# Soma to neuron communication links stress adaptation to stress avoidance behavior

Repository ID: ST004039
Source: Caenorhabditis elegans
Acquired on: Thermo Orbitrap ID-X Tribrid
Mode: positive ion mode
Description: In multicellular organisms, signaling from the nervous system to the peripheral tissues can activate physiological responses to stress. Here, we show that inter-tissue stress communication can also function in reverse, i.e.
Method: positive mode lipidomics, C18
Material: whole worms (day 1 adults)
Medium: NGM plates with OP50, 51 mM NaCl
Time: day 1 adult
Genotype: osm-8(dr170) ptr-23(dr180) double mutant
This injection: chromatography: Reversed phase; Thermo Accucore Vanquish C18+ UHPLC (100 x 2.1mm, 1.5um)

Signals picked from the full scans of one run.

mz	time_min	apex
1432.1099	15.45	3.9e5
1456.1101	15.48	1.5e6
622.5404	15.48	1.2e6
750.5401	15.48	9.2e5
738.5664	15.48	6.6e5
815.6624	15.48	3.8e5
766.5978	15.48	3.0e5
1486.1211	15.48	2.5e5
320.2067	15.48	2.4e5
650.5718	15.48	2.2e5
829.6781	15.48	1.6e5
720.5537	15.50	1.2e6
1482.1264	15.50	2.6e5
627.4959	15.50	2.1e5
775.6319	15.50	2.1e5
1418.0944	15.50	2.0e5
849.7129	15.53	1.6e5
730.6554	15.55	1.7e6
758.6864	15.55	1.4e6
716.5588	15.55	9.5e5
362.2173	15.55	7.4e5
735.6108	15.55	5.8e5
771.6816	15.55	5.2e5
584.5248	15.55	4.8e5
713.6288	15.55	3.9e5
686.5717	15.55	3.5e5
786.6369	15.55	2.6e5
589.4801	15.55	2.4e5
712.5251	15.55	1.6e5
757.5934	15.58	4.0e5
708.5114	15.58	4.0e5
840.6475	15.58	3.3e5
316.2118	15.58	2.1e5
492.2801	15.58	1.5e5
784.5848	15.60	1.3e6
760.6213	15.60	9.0e5
838.6320	15.60	5.9e5
408.2591	15.60	4.3e5
774.5967	15.60	3.7e5
318.2274	15.60	1.5e5
796.5846	15.63	1.6e6
766.5741	15.63	6.0e5
836.6134	15.63	4.2e5
758.6050	15.63	3.2e5
352.2329	15.63	2.8e5
706.5652	15.63	2.3e5
700.5511	15.63	1.9e5
768.5900	15.65	9.3e5
610.5404	15.65	4.1e5
390.2486	15.65	3.9e5
773.6522	15.65	3.1e5
374.2536	15.65	2.2e5
290.1961	15.65	1.9e5
634.5404	15.65	1.8e5
660.5561	15.68	1.1e6
798.6366	15.68	6.0e5
392.2643	15.68	3.0e5
388.2693	15.68	2.7e5
665.5115	15.68	2.4e5
688.5871	15.68	2.4e5
700.5874	15.71	8.1e5
852.6471	15.71	6.9e5
750.5584	15.71	3.9e5
744.5860	15.71	3.0e5
406.2798	15.71	1.8e5
677.5113	15.73	7.4e5
969.7112	15.73	6.6e5
1460.1415	15.76	1.8e6
752.5558	15.76	1.1e6
764.5814	15.76	6.5e5
817.6790	15.76	3.4e5
792.6122	15.76	2.6e5
304.1754	15.76	2.3e5
697.3650	15.76	1.8e5
831.6948	15.76	1.7e5
778.5744	15.76	1.6e5
596.5612	15.78	8.4e5
761.6526	15.78	7.5e5
720.5538	15.78	7.4e5
494.4930	15.78	1.9e5
742.5744	15.81	1.8e6
1492.1303	15.81	1.3e6
808.5848	15.81	9.7e5
578.5505	15.81	4.2e5
1446.1255	15.81	3.4e5
791.6273	15.81	3.1e5
1488.1350	15.81	2.0e5
780.5898	15.81	1.6e5
686.5927	15.81	1.5e5
623.5242	15.81	1.5e5
1462.1184	15.83	8.7e5
768.5509	15.83	7.0e5
826.6313	15.83	3.7e5
833.6739	15.83	2.0e5
903.7264	15.83	1.8e5
1439.1247	15.83	1.8e5
1470.1256	15.86	4.1e5
834.6699	15.86	4.0e5
658.5615	15.86	2.9e5
738.5405	15.86	2.7e5
798.5988	15.86	2.0e5
1484.1432	15.86	1.9e5
1432.1099	15.86	1.9e5
641.5349	15.86	1.5e5
784.5847	15.88	9.3e5
776.5559	15.88	3.7e5
836.6132	15.91	1.2e6
791.6634	15.91	6.9e5
648.5562	15.91	5.5e5
844.6894	15.91	2.4e5
831.7061	15.93	7.6e5
760.6208	15.93	6.4e5
1489.2037	15.93	2.6e5
628.5873	15.96	1.2e6
828.6471	15.96	6.2e5
610.5404	15.96	2.8e5
1492.2245	15.98	4.4e5
700.6445	15.98	3.9e5
852.6466	15.98	3.6e5
664.5874	15.98	2.4e5
641.5113	15.98	1.8e5
553.5551	15.98	1.6e5
755.6502	16.01	1.0e6
766.5734	16.01	9.4e5
740.6395	16.01	4.9e5
784.7018	16.01	4.7e5
511.5083	16.03	1.5e6
796.5850	16.03	7.9e5
764.5819	16.03	6.8e5
556.5662	16.03	5.9e5
670.6341	16.03	4.3e5
433.4766	16.03	4.0e5
792.6126	16.03	3.4e5
835.6895	16.06	1.4e6
598.5404	16.06	3.8e5
774.5927	16.06	2.7e5
709.5148	16.06	2.2e5
732.5903	16.06	1.7e5
525.5604	16.08	4.3e5
672.6504	16.08	3.2e5
348.2016	16.08	2.4e5
344.2067	16.08	2.1e5
691.5844	16.11	1.3e6
831.7029	16.11	1.1e6
808.6267	16.11	9.1e5
712.6448	16.11	9.1e5
756.7072	16.11	8.3e5
1355.2246	16.11	8.3e5
497.5291	16.11	7.1e5
461.5081	16.11	3.9e5
770.7227	16.11	3.0e5
624.5927	16.11	2.5e5
728.6760	16.11	1.8e5
759.6369	16.11	1.8e5
864.6470	16.14	1.8e6
776.6157	16.14	1.6e6
825.6450	16.14	3.7e5
1142.6450	16.14	2.8e5
813.6922	16.14	2.0e5
1171.6780	16.14	1.8e5
1458.1252	16.14	1.7e5
772.6654	16.16	5.0e5
1434.1246	16.16	3.2e5
800.6968	16.16	3.0e5
1432.1098	16.16	2.9e5
800.6159	16.16	2.7e5
432.2590	16.16	2.0e5
1474.1532	16.16	1.9e5
738.5405	16.19	3.8e5
778.5720	16.19	2.4e5
610.5404	16.21	1.6e6
840.6472	16.21	7.5e5
686.5717	16.21	5.7e5
615.4969	16.21	3.7e5
681.4842	16.21	3.3e5
701.5826	16.21	2.7e5
418.2435	16.21	2.6e5
638.5721	16.21	2.5e5
325.2736	16.21	2.2e5
378.2485	16.21	1.7e5
741.5543	16.24	1.3e6
784.5848	16.24	5.2e5
643.5298	16.24	2.8e5
341.3047	16.24	2.8e5
352.2329	16.24	2.7e5
676.5297	16.26	4.1e5
350.2172	16.26	4.1e5
380.2278	16.26	3.2e5
672.6500	16.26	2.8e5
794.5665	16.26	2.6e5
658.5618	16.26	1.8e5
480.2801	16.26	1.5e5
760.5847	16.29	1.6e6
818.6710	16.29	1.2e6
686.6290	16.29	1.1e6
691.5840	16.29	3.5e5
768.5909	16.29	3.1e5
436.2539	16.29	2.7e5
951.7004	16.29	2.3e5
704.5594	16.31	5.7e5
